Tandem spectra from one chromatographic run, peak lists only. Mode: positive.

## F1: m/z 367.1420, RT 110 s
vs (over 70%): 128.0471,178.0535. s (30 to 70%): 179.0506,196.0792. m (10 to 30%): 82.0367,120.0565,130.0628,155.0588,164.0253,166.0679,238.0787,337.1923. w (up to 10%): 84.0164,95.0354,129.0527,136.0298,136.0556,162.0346,180.0545,181.0312,197.0829,206.0512,208.0426,228.0884,232.0805,242.1009,260.0838,265.1468.

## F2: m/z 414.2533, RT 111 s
vs (over 70%): 355.1774. s (30 to 70%): 288.1581,358.2402. m (10 to 30%): 111.0311,121.0158,136.0395,143.0964,153.0453,196.0779,260.1631,313.1644,337.1659,356.1782,414.2535. w (up to 10%): 70.0355,86.0695,130.0286,147.0562,162.0211,179.0498,201.1079,229.1379,245.0991,281.0851,295.1543,296.1578,323.1494,338.1689.

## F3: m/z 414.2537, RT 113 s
vs (over 70%): 355.1771. s (30 to 70%): 288.1590,358.2409. m (10 to 30%): 121.0162,153.0450,313.1646,337.1630,356.1826,414.2531. w (up to 10%): 70.0357,86.0690,110.0496,111.0302,136.0391,153.1039,162.0207,179.0518,187.0908,196.0769,260.1615,269.1375,281.0901,295.1528,305.1405,311.1409,323.1543,359.2471,367.2023.

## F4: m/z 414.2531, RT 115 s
vs (over 70%): 355.1769. s (30 to 70%): 121.0161,153.0450,288.1581. m (10 to 30%): 111.0293,136.0408,179.0517,229.1387,313.1649,323.1483,337.1653,356.1800,358.2403,414.2526. w (up to 10%): 70.0372,86.0700,121.0761,122.0186,153.1053,162.0185,171.0550,181.1029,196.0820,269.1385,281.0867,295.1491,311.1511,330.2430.

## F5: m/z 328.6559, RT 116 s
vs (over 70%): 198.0594,274.1624. s (30 to 70%): 180.0484,229.1407. m (10 to 30%): 70.0366,72.0519,100.0502,112.0137,125.0488,127.0262,143.0582,155.0571,181.0475,183.0567,187.1221,199.0624,211.0551,228.0806,275.1661,292.1477,326.1621. w (up to 10%): 110.0404,125.0107,141.0797,166.0645,227.0703,243.1092,326.1981.

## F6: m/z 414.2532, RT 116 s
vs (over 70%): 355.1787. s (30 to 70%): 153.0455,288.1594,356.1815,358.2434. m (10 to 30%): 111.0299,121.0163,136.0402,162.0204,196.0800,229.1406,260.1591,305.1379,323.1474,337.1666,353.1645,414.2517. w (up to 10%): 70.0373,84.0537,86.0688,125.0473,129.0783,179.0509,187.0879,269.1317,295.1530,313.1644,357.1838.

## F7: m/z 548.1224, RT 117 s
vs (over 70%): 196.0791,334.0826. s (30 to 70%): 179.0511,224.0748,242.0878,306.0879,352.0935. m (10 to 30%): 167.0508,206.0636,207.0463,225.0613,248.0813,335.0853. w (up to 10%): 128.9964,132.0222,164.0500,180.0535,183.0490,185.0772,187.0929,197.0808,201.1065,203.0862,222.0574,226.0693,243.0915,307.0835,380.0854.

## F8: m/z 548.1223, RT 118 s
vs (over 70%): 179.0517,196.0793,334.0829. s (30 to 70%): 224.0757,242.0864,306.0879,352.0957. m (10 to 30%): 128.9940,187.0870,197.0813,206.0661,207.0510,222.0597,225.0601,226.0677,248.0770,292.0683,307.0905,316.0713,335.0880,344.0642,380.0974. w (up to 10%): 164.0489,167.0535,180.0534,183.0462,229.1006,264.0760.

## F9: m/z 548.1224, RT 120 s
vs (over 70%): 179.0522,196.0792,334.0824. s (30 to 70%): 242.0875,306.0854,352.0924. m (10 to 30%): 132.0223,167.0497,197.0848,206.0637,207.0475,224.0751,225.0612,243.0886,307.0938,316.0679,335.0885,336.0951,370.1075. w (up to 10%): 86.0704,110.9826,180.0537,222.0617,248.0754,274.0574,288.0781,353.0958,456.1038.

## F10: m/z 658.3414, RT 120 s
vs (over 70%): 658.3414. m (10 to 30%): 182.0622. w (up to 10%): 182.0356,183.0698,198.0572,213.1069,227.0833,244.1104,284.1047,298.1555,326.1245,371.1470,372.1549,381.1346,411.1302,426.1551,437.1597,454.1849,465.1549,470.2150,480.1960,482.1861,536.2311,553.2603,581.2632,599.2731,640.3419,656.3277.

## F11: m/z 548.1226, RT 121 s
vs (over 70%): 179.0517,196.0788,334.0832. s (30 to 70%): 206.0638,224.0764,242.0879,306.0851. m (10 to 30%): 180.0552,207.0479,225.0596,248.0775,316.0718,335.0809,352.0922. w (up to 10%): 128.9942,132.0222,136.0533,167.0500,183.0447,201.1045,222.0615,226.0655,274.0574,288.0794,307.0933,308.0454,344.0638,456.1059.

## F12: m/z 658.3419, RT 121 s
vs (over 70%): 658.3394. w (up to 10%): 129.0791,182.0623,183.0646,198.0615,273.1052,282.1349,284.1118,300.1127,300.1916,326.1551,343.1527,365.1149,367.1883,371.1476,372.1559,381.1329,426.1577,454.1878,465.1591,470.2220,482.1815,483.1887,508.2367,553.2678,581.2476,640.3342,656.3228.

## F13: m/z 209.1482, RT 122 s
vs (over 70%): 107.0240,154.1128. m (10 to 30%): 86.0682,111.0312,121.0153,153.0441. w (up to 10%): 77.0098,79.0255,84.0539,96.0534,108.0275,123.0678,127.0996,149.0830,155.1166,182.1123.

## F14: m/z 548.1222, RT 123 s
vs (over 70%): 196.0795,334.0818. s (30 to 70%): 179.0513,242.0874,306.0844,352.0937. m (10 to 30%): 206.0670,207.0470,224.0771,225.0599,248.0780,292.0697,307.0913,335.0842. w (up to 10%): 128.9952,180.0571,183.0461,197.0798,208.0503,222.0612,243.0937,264.0740,274.0583,288.0743,316.0682,344.0671,370.1042,380.0903.

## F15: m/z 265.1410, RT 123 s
vs (over 70%): 120.0565. s (30 to 70%): 72.0522. m (10 to 30%): 121.0595,166.0676. w (up to 10%): 70.0346,84.0521,86.0688,104.0252,110.0483,121.0408,123.0214,129.0776,131.0289,136.0386,141.0812,144.0249,147.0235,149.0372,158.0403,161.0379,167.0565,169.1142,175.0449,178.0847,188.0717,191.0600,220.1209,226.0633.

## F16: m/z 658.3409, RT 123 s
vs (over 70%): 658.3412. m (10 to 30%): 182.0626. w (up to 10%): 173.0717,183.0665,198.0605,227.0866,273.1060,284.1062,359.1164,371.1455,372.1715,381.1301,426.1602,454.1881,465.1566,482.1821,483.1853,508.2431,536.2330,553.2744,563.2512,581.2531,582.2589,586.3122,640.3217,641.3311,656.2236,656.3182.

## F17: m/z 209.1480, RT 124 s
vs (over 70%): 107.0241,154.1128. m (10 to 30%): 84.0535,86.0691,111.0316,121.0148,153.0436. w (up to 10%): 91.0285,93.0177,96.0552,108.0261,123.0686,125.0826,127.0995,136.0522,147.0218,155.1172,182.1102.

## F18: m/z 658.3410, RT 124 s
vs (over 70%): 658.3412. m (10 to 30%): 182.0624. w (up to 10%): 171.0971,181.0391,183.0644,198.0593,199.0913,298.1650,300.1072,371.1467,372.1738,381.1308,383.1455,442.2221,454.1888,464.1721,465.1608,470.2219,471.2153,480.2072,482.1852,483.1794,536.2426,553.2623,563.2452,581.2569,640.3276,656.3299.

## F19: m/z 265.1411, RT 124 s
vs (over 70%): 120.0564. s (30 to 70%): 72.0517. m (10 to 30%): 70.0356,103.0280,116.0451. w (up to 10%): 84.0533,91.0272,104.0294,107.0230,110.0462,121.0162,121.0592,123.0208,130.9809,135.0229,136.0332,146.0385,149.0408,161.0366,164.0505,166.0663,175.0181,175.0661,179.0526,193.0322,194.0350,240.9277,263.1802.

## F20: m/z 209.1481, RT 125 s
vs (over 70%): 107.0239,154.1128. m (10 to 30%): 84.0533,86.0692. w (up to 10%): 77.0100,96.0564,108.0282,111.0306,121.0159,123.0684,127.1000,136.0533,137.0840,140.0247,147.0215,153.0445,155.1185,167.0489,182.1105,209.1486.

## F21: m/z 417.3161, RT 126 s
vs (over 70%): 288.1589. s (30 to 70%): 358.2408. m (10 to 30%): 260.1632,289.1619,355.1755,359.2440. w (up to 10%): 86.0691,107.0245,111.0299,121.0163,126.0914,127.0081,129.0782,153.0444,153.1053,154.1136,179.0491,181.1036,182.1116,184.0689,185.0812,196.0796,229.1374,261.1668,290.1630,330.2426,356.1818.

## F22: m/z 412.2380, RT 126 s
vs (over 70%): 353.1617. s (30 to 70%): 121.0169,153.0445,355.1766. m (10 to 30%): 111.0300,136.0396,162.0205,311.1482,321.1336,337.1640,354.1643,412.2393. w (up to 10%): 110.0460,125.0481,137.0731,147.0581,229.1414,288.1587,293.1350,303.1224,312.1554,322.1408,323.1490,325.1657,335.1490,356.1820,358.2351,365.1830.

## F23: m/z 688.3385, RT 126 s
vs (over 70%): 516.2375. s (30 to 70%): 344.1465,345.1615,517.2383,670.3325. m (10 to 30%): 128.0472,129.0487,131.0593,145.0751,173.0708,188.0841,198.0590,214.0652,215.0884,230.1004,285.1389,287.1223,302.1352,303.1542,387.1408,402.1949,459.2076,474.2225,498.1758,533.2640,558.2513,646.3109,671.3577.

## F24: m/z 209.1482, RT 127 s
vs (over 70%): 107.0238,154.1129. m (10 to 30%): 84.0536,86.0691,111.0302. w (up to 10%): 96.0547,108.0268,121.0159,123.0687,127.1012,137.0837,140.0246,153.0458,155.1164,182.1110.

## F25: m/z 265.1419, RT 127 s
vs (over 70%): 120.0572. s (30 to 70%): 72.0517. m (10 to 30%): 103.0291,116.0461. w (up to 10%): 86.0688,99.0553,104.0279,121.0604,129.0784,131.0271,136.0503,149.0368,164.0494,166.0673,193.0297,220.1135.

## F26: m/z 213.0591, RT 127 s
vs (over 70%): 140.0249. s (30 to 70%): 107.0241,124.9988. m (10 to 30%): 111.0316,121.0157,123.0215,135.0205,145.0197,163.0181,167.0508. w (up to 10%): 77.0100,83.0332,84.9325,93.0181,105.0095,108.0277,119.9940,134.0143,137.0726,152.0254,152.9988,153.0431,155.0484,165.0709,168.0529.

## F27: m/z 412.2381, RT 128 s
vs (over 70%): 353.1609. s (30 to 70%): 121.0157,153.0455,355.1750. m (10 to 30%): 136.0391,162.0209,311.1489,321.1357,337.1674,354.1630,412.2388. w (up to 10%): 111.0325,122.0182,137.0422,137.0741,154.0476,171.0579,179.0522,279.1214,281.0876,288.1571,293.1402,312.1562,313.1629,322.1381,325.1620,335.1494,356.1811.

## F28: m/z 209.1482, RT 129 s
vs (over 70%): 107.0241,154.1132. m (10 to 30%): 86.0697. w (up to 10%): 84.0534,96.0548,108.0272,111.0303,121.0155,127.1006,147.0224,153.0452,155.1180,182.1089.

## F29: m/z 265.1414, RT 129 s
vs (over 70%): 120.0562. s (30 to 70%): 72.0521. m (10 to 30%): 103.0290,116.0456,121.0604,166.0661. w (up to 10%): 70.0355,86.0681,93.0448,95.0343,110.0469,129.0798,131.0211,147.0234,149.0370,157.0542,161.0386,164.0511,173.1074,175.0191,189.0726,220.1180.

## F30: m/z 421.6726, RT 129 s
vs (over 70%): 184.0714,185.0793. s (30 to 70%): 186.0870,355.1507. m (10 to 30%): 84.0537,129.0796,420.1716. w (up to 10%): 84.0163,86.0679,126.0002,127.0107,130.0614,179.0537,187.0896,198.1024,217.1015,228.0625,229.0712,243.1182,341.1327,342.1349,343.1343,346.1430,365.0999,377.1407,389.1640,398.1291,419.1787.

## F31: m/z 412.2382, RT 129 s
vs (over 70%): 353.1606. s (30 to 70%): 121.0159,153.0455,311.1498,355.1761. m (10 to 30%): 111.0320,136.0390,162.0207,321.1349,354.1650,412.2357. w (up to 10%): 86.0686,109.0511,125.0477,229.1392,279.1206,281.0854,288.1554,293.1373,295.1578,303.1223,312.1568,313.1613,325.1656,335.1505,337.1665,356.1769,365.1857.

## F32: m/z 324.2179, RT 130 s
vs (over 70%): 247.1295. s (30 to 70%): 237.1436,265.1410. m (10 to 30%): 70.0359,121.0154,127.0880,139.0292,219.1340,221.1504,229.1405. w (up to 10%): 95.0340,99.0541,120.0582,129.0808,130.0266,131.0396,149.0495,177.0457,178.0502,181.0312,182.0359,195.1318,203.1358,207.0585,211.1271,248.1346,266.1418,276.0700.

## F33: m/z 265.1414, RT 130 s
vs (over 70%): 120.0572. s (30 to 70%): 72.0515. m (10 to 30%): 103.0285,166.0655. w (up to 10%): 70.0354,84.0538,93.0427,107.0259,110.0465,116.0459,121.0594,131.0243,161.0380,162.0323,164.0528.

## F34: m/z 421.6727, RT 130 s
vs (over 70%): 184.0719,185.0793. s (30 to 70%): 186.0865. m (10 to 30%): 84.0528,129.0793,355.1518,420.1684. w (up to 10%): 84.0167,120.0553,127.0074,159.0688,187.0858,212.0772,215.1219,228.0638,230.0764,273.0890,273.1099,274.0974,340.1167,341.1392,342.1382,346.1471,352.1202,355.6543,360.2454,403.1543,419.1874.

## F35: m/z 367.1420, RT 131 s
vs (over 70%): 128.0473. s (30 to 70%): 179.0513,196.0793. m (10 to 30%): 82.0375,120.0568. w (up to 10%): 86.0687,129.0498,162.0361,164.0252,180.0542,197.0824,208.0447.

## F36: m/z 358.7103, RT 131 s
vs (over 70%): 86.0693,133.0380. s (30 to 70%): 84.0534,129.0788,187.1250,195.0948,197.1112,212.1216,215.1228. m (10 to 30%): 84.0145,101.0449,129.0425,159.0724,164.0505,170.0386,183.0946,189.1027,197.1484,229.1386,230.1372,242.1368,290.1743,299.1964,313.1709,325.2119,341.1731,343.1869,343.2234.

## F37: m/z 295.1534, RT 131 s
vs (over 70%): 136.0532. m (10 to 30%): 84.0543,91.0274,119.0253,129.0789. w (up to 10%): 70.0363,86.0688,100.0480,107.0232,110.0443,120.0586,137.0537,141.0806,158.0983,187.0891,206.0713,207.0748,267.1680.

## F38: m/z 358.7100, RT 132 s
vs (over 70%): 133.0377. s (30 to 70%): 84.0532,86.0690,129.0796,187.1257,195.0947,197.1105,212.1228,215.1239. m (10 to 30%): 84.0173,101.0460,116.0114,129.0432,158.1032,197.1481,214.1385,229.1394,230.1358,242.1351,299.1981,325.2124,343.2242. w (up to 10%): 169.1495,183.0943,185.1102,196.1262,281.1852,341.1773.

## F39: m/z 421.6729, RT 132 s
vs (over 70%): 184.0716. s (30 to 70%): 185.0796,186.0869. m (10 to 30%): 84.0531,129.0789,355.1507. w (up to 10%): 84.0167,102.0287,124.9930,126.0006,127.0080,136.0527,154.1134,166.0676,187.0813,212.0786,217.0643,228.0653,268.0951,340.1204,346.1437,355.6521,356.1508,365.1002,398.1299,402.1617,403.1422,420.1695.

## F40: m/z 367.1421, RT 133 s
vs (over 70%): 128.0474. s (30 to 70%): 179.0516,196.0787. m (10 to 30%): 82.0373. w (up to 10%): 120.0584,129.0509,147.0219,162.0336,164.0273,167.0508,180.0550,197.0836.

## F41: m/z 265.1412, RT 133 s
vs (over 70%): 120.0570. m (10 to 30%): 103.0291,116.0467. w (up to 10%): 70.0359,72.0516,84.0171,84.0530,104.0307,118.0419,121.0161,121.0603,129.0793,131.0283,137.0361,157.0634,161.0379,162.0367,164.0499,166.0648,175.0601,189.0264,247.0590.

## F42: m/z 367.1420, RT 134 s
vs (over 70%): 128.0474,196.0793. s (30 to 70%): 179.0512. m (10 to 30%): 82.0372. w (up to 10%): 129.0503,129.0780,136.0530,147.0229,164.0265,167.0504,180.0548,197.0829.

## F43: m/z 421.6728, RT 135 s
vs (over 70%): 184.0719. s (30 to 70%): 185.0787,186.0869. m (10 to 30%): 84.0538,129.0795,355.1513. w (up to 10%): 126.0013,127.0102,136.0533,187.0903,228.0668,229.0701,230.0754,268.0933,274.0931,340.1198,342.1345,346.1444,352.1213,355.6544,356.1496,365.0974,377.1460,398.1302,420.1725.

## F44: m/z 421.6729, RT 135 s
vs (over 70%): 184.0721,185.0788. s (30 to 70%): 186.0873. m (10 to 30%): 84.0531,129.0794,355.1509,420.1711. w (up to 10%): 84.0167,86.0691,113.0839,127.0090,136.0534,159.0704,187.0806,197.1081,228.0641,261.0827,268.0940,274.0952,340.1229,341.1394,342.1365,346.1465,355.6543,369.1236,398.1347,402.1577,403.1454.

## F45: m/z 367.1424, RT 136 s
vs (over 70%): 128.0475,196.0789. s (30 to 70%): 179.0510. m (10 to 30%): 70.0368,82.0377,86.0693,110.0469,120.0566,129.0793,136.0536,162.0353,167.0493,208.0446. w (up to 10%): 84.0180,84.0534,91.0275,112.0596,156.0560,157.1143,164.0235,180.0507,181.0314,182.0648,184.0494,185.0796,221.1145,288.1377,328.1067.

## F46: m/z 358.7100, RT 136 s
vs (over 70%): 183.0945,201.1058. s (30 to 70%): 86.0690,129.0789,314.0921. m (10 to 30%): 72.0518,84.0173,84.0532,101.0450,102.0285,120.0563,130.0273,132.0789,133.0368,136.0537,155.0599,159.0925,164.0490,179.0517,185.0785,185.1456,187.1257,200.1202,211.0917,229.1368,253.1814,297.1681,341.2123.

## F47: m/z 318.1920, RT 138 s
vs (over 70%): 159.0925. m (10 to 30%): 72.0517,114.0673. w (up to 10%): 86.0684,87.0287,129.0784,143.0958,160.0961,182.0633,187.0906.

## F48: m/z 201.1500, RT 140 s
vs (over 70%): 86.0692. s (30 to 70%): 154.1132. m (10 to 30%): 84.0532,91.0276,127.0997,131.0262,155.1190. w (up to 10%): 87.0721,98.0706,103.0287,105.0449,120.0568,125.0839,126.0922,134.0735,139.1011,140.0238,143.0947,146.0382,152.0980,153.1044,162.0706,170.0768,188.1253,198.0739,198.1105,201.1497.

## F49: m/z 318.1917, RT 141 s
vs (over 70%): 159.0923. m (10 to 30%): 72.0518,114.0669. w (up to 10%): 86.0689,87.0279,132.0786,160.0953,162.0352,173.1091.

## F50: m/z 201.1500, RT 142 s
vs (over 70%): 86.0691. s (30 to 70%): 127.1002,154.1131. m (10 to 30%): 84.0532,91.0276,131.0259. w (up to 10%): 87.0721,103.0285,111.0667,120.0566,125.0841,126.0928,134.0739,139.1004,140.0245,146.0392,152.0962,153.1040,155.1192,162.0712,170.0761,188.1249,198.0735,198.1098,201.1505.

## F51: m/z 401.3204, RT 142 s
vs (over 70%): 272.1627,342.2445. m (10 to 30%): 244.1661,273.1658,343.2476. w (up to 10%): 86.0691,152.0968,153.1052,181.1022,245.1694,314.2485.

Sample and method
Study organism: Several mushrooms species
Acquired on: impact HD
Extract: methanol
Material: mushroom fruiting body tissue
Setting: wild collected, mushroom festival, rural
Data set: Mount Pisgah Mushrooms 2019 Samples
Keywords: Mushrooms, Mount Pisgah
